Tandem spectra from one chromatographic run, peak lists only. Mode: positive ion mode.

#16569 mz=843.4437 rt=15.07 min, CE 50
543.1678:45 544.6715:51 655.3646:47 767.4468:100 768.4448:49 820.4734:59

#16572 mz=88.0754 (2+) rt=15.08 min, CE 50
43.0178:24 66.3486:10 70.0650:59 71.0493:14 81.8369:10 88.0756:100 112.3483:11 170.5038:13

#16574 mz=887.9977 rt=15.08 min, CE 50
94.0662:31 110.0716:100 120.0806:47 129.1024:38 217.0452:27 380.9844:30 396.0308:32 695.7836:33 874.0405:27

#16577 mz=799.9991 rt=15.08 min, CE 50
654.3488:100

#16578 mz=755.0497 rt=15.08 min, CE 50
104.1364:69 110.0715:100 270.8754:69 451.2885:66 586.9335:70

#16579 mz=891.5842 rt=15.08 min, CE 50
464.3364:63 654.3540:100 656.3691:83 662.3652:67 767.4474:94 768.4344:77 820.4734:86

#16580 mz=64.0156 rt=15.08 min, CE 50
40.5710:93 42.2114:87 42.6294:82 45.6677:90 45.7714:83 46.1345:85 47.1647:85 47.6646:88 49.9497:90 49.9525:94 50.9989:83 51.6265:93 54.2474:94 54.2781:100 55.5616:86 56.0337:83 60.8873:85 61.1890:98

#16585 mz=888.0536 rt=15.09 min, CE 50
566.4906:100

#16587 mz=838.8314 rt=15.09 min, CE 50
96.9135:26 110.0715:100 124.0651:30 129.1023:39 138.1092:27 261.2864:27 449.4102:26

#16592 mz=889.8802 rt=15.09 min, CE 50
654.3614:97 749.4433:49 767.4492:100 884.1908:56

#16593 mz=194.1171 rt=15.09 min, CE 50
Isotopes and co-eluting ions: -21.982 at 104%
58.0650:37 65.0473:14 107.0494:18 135.0439:100 194.1181:61

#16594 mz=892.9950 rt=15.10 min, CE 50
536.2727:76 654.3552:100 656.2208:67 767.4370:88 778.4209:100

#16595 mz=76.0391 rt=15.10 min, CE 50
40.8920:92 48.6006:85 50.1515:100 55.1708:89 62.9519:84 76.0391:100

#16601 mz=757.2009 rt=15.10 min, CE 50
644.3214:46 654.3555:100 662.6405:45 705.0936:44

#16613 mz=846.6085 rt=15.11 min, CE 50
400.2217:100

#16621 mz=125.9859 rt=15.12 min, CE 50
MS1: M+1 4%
84.9597:50 108.0446:100

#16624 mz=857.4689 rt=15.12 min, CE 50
595.9946:100 790.4880:97

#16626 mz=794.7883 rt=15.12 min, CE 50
86.0965:100 94.0711:67 109.0343:78 322.8214:81 505.2037:84 627.4435:99 731.4240:89

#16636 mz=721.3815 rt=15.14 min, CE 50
654.3481:56 721.3805:100

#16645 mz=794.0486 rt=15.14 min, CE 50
84.0812:70 110.0714:100 267.2575:53 330.2615:65

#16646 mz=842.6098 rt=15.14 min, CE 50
794.3397:100

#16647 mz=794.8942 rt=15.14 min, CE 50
96.8539:84 104.0097:79 116.9308:85 119.9684:79 123.0178:77 138.0569:86 164.2075:83 166.0886:82 173.1960:82 181.8543:95 185.9606:80 190.9644:100 202.9565:86 203.0831:90 249.2361:89 324.8318:90 369.6519:80 383.1575:82 403.2321:86 433.4815:79 490.8811:94 494.2900:80 519.3057:81 531.3125:87 533.0047:82 559.3284:80 680.7180:90 775.9163:86

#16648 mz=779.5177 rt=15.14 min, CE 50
433.7723:100

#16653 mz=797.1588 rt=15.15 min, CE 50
400.1642:34 457.2411:20 467.1868:48 481.2292:20 484.2880:21 497.2242:20 524.2439:43 538.2219:18 546.2578:30 553.3110:64 607.3518:28 654.3587:90 655.3584:34 656.3669:25 693.3719:28 693.8884:34 749.4478:31 767.4348:100 768.4446:36 772.4214:29 772.9285:50 792.2717:24

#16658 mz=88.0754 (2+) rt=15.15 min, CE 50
41.2514:9 41.5324:9 42.2224:9 43.0178:22 59.2583:8 61.7789:10 67.6426:10 70.0651:51 88.0756:100 92.3646:10 93.2102:10 93.4389:10 97.7662:9 98.9856:9

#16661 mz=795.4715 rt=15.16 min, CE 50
110.0577:99 126.0007:92 205.9804:100 231.0527:86 488.6502:93

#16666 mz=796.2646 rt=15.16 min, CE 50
747.3755:100

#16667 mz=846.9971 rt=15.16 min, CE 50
838.4445:91 844.6096:100

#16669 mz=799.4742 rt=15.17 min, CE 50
475.5409:80 641.3486:82 654.3667:100 661.3337:71

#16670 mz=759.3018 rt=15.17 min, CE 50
1888.3477:94 4569.6665:100

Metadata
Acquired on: Thermo Orbitrap Exploris 240
Run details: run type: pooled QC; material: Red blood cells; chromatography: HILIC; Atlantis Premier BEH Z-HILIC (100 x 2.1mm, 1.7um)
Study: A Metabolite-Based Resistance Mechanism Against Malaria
